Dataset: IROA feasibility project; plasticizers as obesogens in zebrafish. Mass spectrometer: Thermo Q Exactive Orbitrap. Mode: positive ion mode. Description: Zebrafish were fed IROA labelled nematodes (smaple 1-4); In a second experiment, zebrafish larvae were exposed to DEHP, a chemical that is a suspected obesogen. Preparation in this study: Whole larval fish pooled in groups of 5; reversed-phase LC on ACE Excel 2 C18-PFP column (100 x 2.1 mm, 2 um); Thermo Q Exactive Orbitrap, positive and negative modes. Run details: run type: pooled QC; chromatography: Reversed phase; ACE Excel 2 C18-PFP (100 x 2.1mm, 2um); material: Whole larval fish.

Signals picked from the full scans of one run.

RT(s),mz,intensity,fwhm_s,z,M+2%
530,70.514,4.8e4,15,-,-
530,91.528,3.9e4,50,-,-
531,90.550,7.4e4,3,-,-
532,83.517,8.5e4,8,-,-
532,82.019,3.3e4,3,-,-
532,197.115,6.7e4,5,-,-
532,175.133,4.5e4,5,-,-
532,82.022,2.0e5,8,-,-
532,255.943,4.3e4,139,-,-
533,99.014,8.3e4,14,-,-
534,245.137,1.0e5,2,1,-
534,83.517,7.9e4,4,-,-
534,171.565,4.2e4,2,-,-
535,73.532,7.4e4,4,-,-
535,186.019,7.1e4,141,-,-
535,99.505,3.2e4,20,-,-
535,182.190,3.2e4,2,-,-
535,179.063,9.9e4,4,1,-
535,102.059,6.1e4,2,-,-
536,345.227,4.1e4,2,-,-
536,201.096,3.9e4,2,-,-
537,82.022,2.0e5,8,-,-
537,217.107,1.9e5,3,1,-
537,271.114,6.6e4,3,1,-
537,234.133,6.3e4,3,-,-
537,233.028,5.8e4,2,-,-
537,111.117,4.3e4,7,-,-
537,167.085,7.8e4,2,1,-
537,363.236,5.0e4,3,-,-
537,82.019,4.4e4,2,-,-
537,89.507,2.0e5,4,-,-
537,253.177,1.8e5,2,1,-
537,177.164,5.4e4,2,1,-
537,195.174,5.2e4,2,-,-
537,213.185,4.6e4,2,-,-
538,73.532,7.9e4,2,-,-
538,81.014,3.8e4,4,-,-
538,309.226,1.5e5,4,1,-
538,331.208,1.3e5,4,1,-
538,365.119,8.7e4,2,1,-
538,326.253,4.1e4,4,-,-
538,77.999,5.2e4,17,-,-
538,82.019,4.0e4,1,-,-
539,129.127,1.4e5,6,-,-
539,90.550,9.1e4,4,-,-
539,83.038,6.0e4,3,-,-
539,70.514,5.0e4,15,-,-
541,363.237,7.0e4,4,1,-
541,83.517,6.7e4,1,-,-
541,73.532,6.9e4,2,-,-
541,90.507,6.6e4,3,-,-
541,91.524,1.2e5,5,-,-
541,345.227,9.5e4,5,-,-
541,83.037,6.1e4,4,-,-
541,201.096,3.4e4,4,-,-
541,102.060,8.8e4,10,-,-
542,83.517,7.3e4,2,-,-
542,327.217,3.4e4,4,-,-
542,153.054,1.6e5,10,1,-
542,73.532,6.5e4,1,-,-
542,97.534,5.5e4,97,-,-
543,207.158,3.0e5,2,1,-
543,229.141,1.6e5,3,1,-
543,224.185,1.0e5,3,1,-
543,90.506,6.9e4,3,-,-
544,221.609,9.3e4,2,-,-
544,90.521,8.3e4,6,-,-
544,73.532,8.3e4,3,-,-
544,83.517,7.3e4,2,-,-
544,83.037,6.8e4,4,-,-
544,380.265,5.3e4,2,1,-
544,262.989,4.6e4,2,-,-
545,73.029,1.4e5,3,1,-
545,150.022,8.9e4,3,2,-
545,138.514,4.6e4,2,-,-
545,89.507,2.0e5,3,-,-
545,83.536,8.4e4,14,-,-
545,177.127,6.7e4,3,-,-
545,130.509,5.3e4,80,-,-
545,82.019,4.7e4,5,-,-
546,99.014,8.0e4,36,-,-
546,83.517,8.4e4,1,-,-
547,363.236,5.4e4,2,1,-
547,91.524,1.1e5,4,-,-
547,111.519,3.5e4,46,-,-
548,90.507,6.7e4,3,-,-
549,83.517,7.6e4,2,-,-
549,83.037,6.4e4,2,-,-
549,82.022,2.1e5,5,-,-
550,89.507,2.1e5,4,-,-
550,102.006,9.2e4,7,-,-
550,90.507,7.3e4,3,-,-
550,441.244,3.6e4,5,-,-
550,91.524,1.2e5,3,-,-
551,109.022,1.1e5,39,-,-
551,83.517,8.0e4,3,-,-
551,73.532,7.8e4,4,-,-
551,223.130,3.3e4,7,-,-
551,89.507,2.0e5,7,-,-
551,177.127,1.9e5,3,1,-
552,277.053,1.4e5,2,1,8
552,269.135,7.1e4,11,-,-
553,199.130,1.1e5,3,1,-
553,177.148,7.5e4,3,-,-
554,277.141,6.8e4,3,1,-
554,70.514,5.1e4,19,-,-
554,139.111,3.6e4,4,-,-
554,102.061,9.7e4,12,-,-
554,219.137,6.7e4,2,1,-
554,209.116,3.8e4,3,-,-
554,143.106,6.7e4,4,-,-
554,90.506,6.4e4,3,-,-
554,134.546,5.5e4,2,-,-
554,114.497,3.7e4,37,-,-
554,268.212,3.7e4,2,-,-
554,97.101,3.4e4,2,-,-
554,143.551,2.2e5,3,-,-
554,125.096,2.2e5,3,1,-
554,251.184,5.0e4,2,-,-
554,211.094,4.3e4,3,-,-
555,268.085,6.0e4,2,-,-
555,153.091,4.5e4,4,-,-
555,175.573,3.5e4,2,-,-
556,73.532,8.3e4,5,-,-
557,90.506,7.8e4,4,-,-
558,109.101,4.9e4,5,-,-
558,82.019,3.9e4,2,-,-
558,89.507,2.0e5,2,-,-
558,90.521,1.0e5,3,-,-
558,73.532,7.1e4,2,-,-
559,82.022,2.2e5,11,-,-
559,77.999,5.5e4,9,-,-
559,111.522,7.0e4,144,-,-
560,90.503,8.8e4,2,-,-
560,83.517,6.9e4,1,-,-
560,82.519,3.4e4,7,-,-
560,89.507,1.9e5,2,-,-
560,82.019,4.8e4,2,-,-
561,155.047,5.3e4,2,-,-
561,90.521,7.1e4,2,-,-
561,73.532,6.4e4,2,-,-
561,205.059,8.6e4,2,-,-
561,83.038,5.8e4,3,-,-
561,102.062,1.3e5,5,-,-
562,89.507,1.9e5,1,-,-
562,144.559,1.3e5,3,-,-
562,241.068,5.4e4,2,-,-
562,229.084,3.5e4,4,-,-
562,236.185,2.6e5,4,1,-
562,156.067,1.1e5,3,2,-
562,222.170,1.0e5,3,-,-
562,159.065,4.3e4,3,-,-
562,236.113,3.3e4,2,-,-
562,73.065,2.4e5,3,1,-
563,135.554,6.5e4,3,-,-
563,201.112,7.4e4,4,1,-
563,82.019,3.2e4,2,-,-
563,91.524,1.2e5,15,-,-
563,130.522,6.1e4,141,-,-
563,110.522,1.4e5,193,-,-
563,73.532,7.3e4,5,-,-
563,103.050,5.8e4,277,-,-
563,256.169,4.4e4,3,-,-
564,83.037,6.5e4,5,-,-
564,83.517,7.9e4,3,-,-
564,77.999,4.6e4,3,-,-
565,251.162,2.1e5,2,1,-
565,102.007,8.8e4,4,-,-
565,211.169,7.6e4,2,1,-
566,89.507,2.1e5,2,-,-
566,83.536,9.2e4,19,-,-
566,94.521,5.8e4,112,-,-
567,82.519,3.4e4,16,-,-
567,73.532,7.9e4,2,-,-
567,83.037,5.1e4,1,-,-
567,148.060,3.8e4,2,-,-
567,102.006,9.1e4,4,-,-
567,90.505,8.8e4,11,-,-
568,155.059,4.8e4,5,-,-
568,389.251,6.8e4,5,-,-
569,345.226,8.7e4,2,1,-
569,83.037,5.5e4,3,-,-
569,73.532,7.8e4,4,-,-
569,384.295,7.7e4,5,1,-
569,367.269,6.3e4,5,-,-
569,242.117,4.5e4,2,1,-
570,90.507,7.3e4,12,-,-
570,239.125,6.9e4,6,-,-
570,184.115,8.4e4,4,-,-
571,89.507,2.0e5,7,-,-
571,91.524,1.2e5,7,-,-
571,327.217,6.6e4,3,-,-
571,90.503,9.1e4,4,-,-
571,90.550,6.5e4,2,-,-
572,141.091,7.6e4,10,-,-
572,83.517,7.2e4,2,-,-
572,90.507,7.5e4,2,-,-
572,73.532,7.0e4,2,-,-
572,82.019,4.0e4,5,-,-
573,97.991,1.6e5,151,-,-
573,83.037,6.0e4,5,-,-
573,214.122,5.0e4,3,-,-
574,83.517,7.5e4,1,-,-
574,96.526,4.6e4,58,-,-
574,70.514,4.6e4,13,-,-
575,89.507,2.0e5,2,-,-
575,73.532,7.7e4,7,-,-
575,90.549,9.7e4,20,-,-
576,82.022,2.1e5,3,-,-
576,130.159,5.1e4,3,-,-
577,240.193,1.0e5,2,1,-
577,174.185,1.3e5,2,1,-
577,91.524,1.2e5,4,-,-
577,109.022,1.0e5,119,-,-
577,123.080,3.7e4,13,-,-
578,77.999,4.6e4,24,-,-
578,89.507,2.0e5,6,-,-
579,102.006,9.6e4,2,-,-
579,90.503,9.1e4,4,-,-
579,83.517,7.4e4,2,-,-
579,141.071,5.3e4,141,-,-
579,223.169,3.8e4,4,-,-
579,345.227,4.9e4,2,1,-
580,161.096,1.0e5,3,-,-
580,83.517,7.1e4,1,-,-
580,111.537,9.7e4,179,-,-
580,128.107,4.0e4,3,-,-
581,91.524,1.2e5,23,-,-
581,99.014,6.8e4,1,-,-
581,143.143,3.3e4,2,-,-
581,82.022,2.0e5,5,-,-
581,83.037,6.0e4,10,-,-
581,135.554,5.4e4,14,-,-
582,109.101,9.9e4,17,1,-
582,94.546,9.5e4,214,-,-
582,155.106,1.3e5,19,-,-
582,99.014,7.0e4,2,-,-
582,151.133,4.9e4,2,-,-
582,147.062,1.3e5,17,-,-
582,102.006,9.3e4,4,-,-
582,143.106,5.9e4,4,-,-
582,125.096,5.8e4,7,-,-
582,171.005,3.9e4,191,-,-
583,83.517,7.9e4,4,-,-
583,214.122,6.6e4,3,-,-
583,176.107,6.3e4,3,-,-
583,255.156,1.6e5,4,1,-
583,134.044,9.3e4,2,-,-
583,246.169,5.9e4,2,-,-
583,250.200,3.7e4,4,-,-
583,233.174,1.8e5,4,1,-
583,73.532,7.7e4,6,-,-
583,190.107,3.8e4,2,-,-
583,268.152,3.3e4,2,-,-
584,89.507,2.0e5,4,-,-
584,82.022,1.8e5,2,-,-
584,157.122,3.3e4,4,-,-
584,90.506,8.5e4,7,-,-
586,70.514,4.8e4,6,-,-
586,251.162,3.5e4,2,-,-
586,82.022,2.3e5,3,-,-
586,99.014,6.7e4,4,-,-
587,211.096,7.3e4,2,1,-
587,149.059,7.8e4,3,-,-
587,82.022,2.1e5,10,-,-
587,83.517,8.1e4,4,-,-
587,83.536,7.6e4,21,-,-
588,184.123,5.0e4,51,-,-
588,102.007,9.8e4,4,-,-
588,90.503,8.7e4,4,-,-
588,73.532,7.5e4,3,-,-
589,90.506,8.3e4,5,-,-
589,89.507,1.9e5,7,-,-
589,197.117,5.0e4,3,-,-
590,103.031,1.3e5,178,-,-
590,102.062,8.6e4,2,-,-
590,73.532,6.8e4,1,-,-
590,102.005,8.2e4,1,-,-
591,173.117,7.0e4,5,-,-
591,73.532,7.1e4,4,-,-
592,139.111,5.5e4,3,-,-
592,203.127,1.7e5,2,1,-
592,150.559,4.3e4,2,-,-
592,162.067,1.2e5,2,2,-
593,99.014,6.6e4,7,-,-
594,153.127,6.5e4,2,1,-
594,171.138,7.5e4,3,1,-
594,82.019,4.2e4,5,-,-
594,102.062,9.2e4,4,-,-
595,124.037,3.4e4,141,-,-
595,73.532,6.5e4,2,-,-
595,202.216,5.3e4,2,-,-
595,442.336,9.5e4,5,-,-
596,113.017,5.3e4,142,-,-
596,112.520,3.6e4,28,-,-
596,251.162,3.5e4,3,-,-
597,90.549,8.9e4,9,-,-
597,141.127,3.6e4,7,-,-
597,425.311,4.4e4,5,-,-
597,82.022,2.0e5,2,-,-
597,95.044,1.2e5,211,-,-
597,83.517,8.2e4,12,-,-
597,327.216,6.4e4,3,1,-
597,99.014,6.6e4,9,-,-
597,447.292,4.6e4,4,-,-
597,255.122,3.5e4,3,-,-
598,263.161,1.9e5,4,1,-
598,143.064,6.9e4,3,-,-
598,223.169,2.4e5,4,1,-
598,89.507,1.8e5,6,-,-
598,90.506,6.7e4,5,-,-
598,222.146,4.3e4,13,-,-
598,205.158,7.4e4,4,-,-
599,83.037,6.0e4,20,-,-
599,152.016,7.3e4,7,-,-
599,70.514,4.3e4,16,-,-
599,82.022,1.9e5,2,-,-
599,89.507,1.9e5,4,-,-
599,73.532,7.4e4,4,-,-
600,186.149,4.1e4,20,-,-
600,90.507,6.2e4,5,-,-
601,191.104,2.6e5,23,1,-
601,139.018,1.6e5,194,-,-
601,151.112,1.5e5,23,-,-
601,91.505,3.2e4,28,-,-
602,82.022,2.0e5,2,-,-
602,200.164,3.4e4,12,-,-
602,133.101,5.3e4,23,-,-
602,193.973,5.0e4,137,-,-
602,102.006,9.8e4,6,-,-
603,169.122,1.6e5,24,1,-
603,119.086,5.9e4,8,-,-
603,230.174,5.0e4,2,1,-
603,104.532,4.6e4,137,-,-
603,77.999,4.4e4,25,-,-
603,212.164,3.4e4,2,-,-
603,155.106,1.4e5,3,1,-
603,73.532,7.0e4,1,-,-
603,209.115,5.8e4,17,-,-
603,106.029,5.7e4,134,-,-
603,187.133,4.7e4,2,-,-
604,89.507,1.8e5,5,-,-
604,116.071,5.3e4,4,-,-
604,162.076,2.5e5,2,1,-
604,82.022,2.0e5,4,-,-
604,103.037,7.5e4,97,-,-
604,90.507,6.2e4,5,-,-
604,214.619,3.4e4,2,-,-
604,213.146,3.2e4,3,-,-
604,195.161,4.0e4,3,-,-
605,263.161,1.7e5,3,1,-
605,223.169,1.6e5,3,1,-
605,349.257,4.8e4,2,1,-
605,216.195,4.6e4,2,-,-
605,353.221,3.8e4,2,-,-
605,73.532,7.4e4,3,-,-
605,238.178,5.0e4,2,-,-
605,158.190,4.6e4,3,-,-
606,83.517,7.8e4,5,-,-
606,237.109,3.6e4,3,-,-
606,90.503,8.6e4,14,-,-
607,88.023,2.0e5,36,-,-
607,185.023,1.7e5,216,-,-
607,152.947,6.4e4,140,-,-
607,377.185,2.0e5,3,1,3
607,73.532,7.8e4,2,-,-
608,89.507,1.7e5,2,-,-
608,82.022,2.1e5,2,-,-
608,83.536,6.6e4,9,-,-
608,73.532,6.6e4,2,-,-
608,225.112,6.5e4,2,1,-
608,90.506,6.2e4,3,-,-
608,102.532,2.3e5,209,-,-
608,83.517,7.7e4,3,-,-
608,99.014,6.4e4,25,-,-
609,91.524,1.1e5,8,-,-
609,162.076,2.0e5,2,-,-
609,83.037,6.0e4,5,-,-
609,103.532,3.4e4,9,-,-
610,102.060,9.5e4,3,-,-
610,90.550,5.7e4,3,-,-
610,171.138,3.6e4,3,-,-
611,83.517,7.4e4,3,-,-
611,90.507,6.1e4,2,-,-
612,191.164,2.8e5,3,1,-
612,115.112,3.8e4,2,-,-
612,73.531,6.3e4,1,-,-
612,82.019,4.1e4,7,-,-
612,90.507,5.6e4,2,-,-
613,83.517,6.7e4,2,-,-
613,102.063,5.7e4,3,-,-
613,82.022,2.1e5,6,-,-
613,73.532,7.1e4,2,-,-
613,361.190,3.5e4,3,1,-
613,141.127,3.4e4,6,-,-
613,90.548,8.5e4,15,-,-
615,89.507,1.8e5,6,-,-
615,83.517,7.7e4,1,-,-
615,349.257,5.2e4,2,1,-
615,73.532,7.5e4,1,-,-
